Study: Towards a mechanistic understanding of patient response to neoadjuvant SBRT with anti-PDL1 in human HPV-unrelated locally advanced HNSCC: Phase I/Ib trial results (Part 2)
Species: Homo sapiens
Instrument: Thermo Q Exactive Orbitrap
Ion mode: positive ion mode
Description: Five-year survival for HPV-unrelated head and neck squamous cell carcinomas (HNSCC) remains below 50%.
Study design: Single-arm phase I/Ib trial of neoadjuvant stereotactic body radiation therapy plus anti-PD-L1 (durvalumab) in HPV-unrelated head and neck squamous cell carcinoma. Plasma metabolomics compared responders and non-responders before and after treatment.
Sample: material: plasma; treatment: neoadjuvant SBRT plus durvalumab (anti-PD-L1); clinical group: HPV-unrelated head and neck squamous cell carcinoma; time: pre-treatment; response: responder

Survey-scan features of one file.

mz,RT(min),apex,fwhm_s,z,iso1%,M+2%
75.947,0.75,1.7e5,6,-,-,-
389.987,0.75,1.4e5,5,-,-,-
124.036,0.75,1.3e5,2,-,-,-
379.991,0.75,1.2e5,6,-,-,-
385.991,0.75,1.0e5,7,-,-,-
187.000,0.75,9.9e4,4,-,-,-
198.010,0.75,9.6e4,3,-,-,-
391.986,0.75,9.4e4,8,-,-,-
75.080,0.75,7.4e4,6,-,-,-
937.213,0.75,6.6e4,4,-,-,-
974.152,0.75,6.1e4,6,-,-,-
73.398,0.75,5.2e4,3,-,-,-
166.058,0.75,5.0e4,3,-,-,-
168.960,0.75,4.5e4,2,-,-,-
922.244,0.75,3.7e4,2,-,-,-
370.999,0.75,2.3e5,8,-,-,-
191.102,0.75,2.2e5,9,-,-,-
156.984,0.75,2.0e5,3,-,-,-
236.997,0.75,1.8e5,2,-,-,-
263.087,0.75,1.5e5,9,-,-,-
97.076,0.75,1.5e5,12,-,-,-
663.089,0.75,1.5e5,5,-,-,-
353.026,0.75,1.3e5,3,-,-,-
168.983,0.75,1.1e5,12,-,-,-
217.979,0.75,8.5e4,4,-,-,-
465.968,0.75,8.4e4,6,-,-,-
158.981,0.75,7.8e4,5,-,-,-
386.990,0.75,6.8e4,2,-,-,-
195.087,0.75,5.9e4,5,-,-,-
115.957,0.75,4.8e4,4,-,-,-
94.065,0.75,4.6e4,4,-,-,-
216.019,0.75,4.4e4,3,-,-,-
81.045,0.75,4.1e4,7,-,-,-
121.053,0.75,3.6e4,2,-,-,-
215.983,0.76,1.6e5,7,-,-,-
182.033,0.76,5.2e4,4,-,-,-
120.025,0.76,3.9e4,3,-,-,-
258.110,0.76,3.8e4,3,-,-,-
660.081,0.76,3.0e5,9,-,-,-
86.060,0.76,3.0e5,4,-,-,-
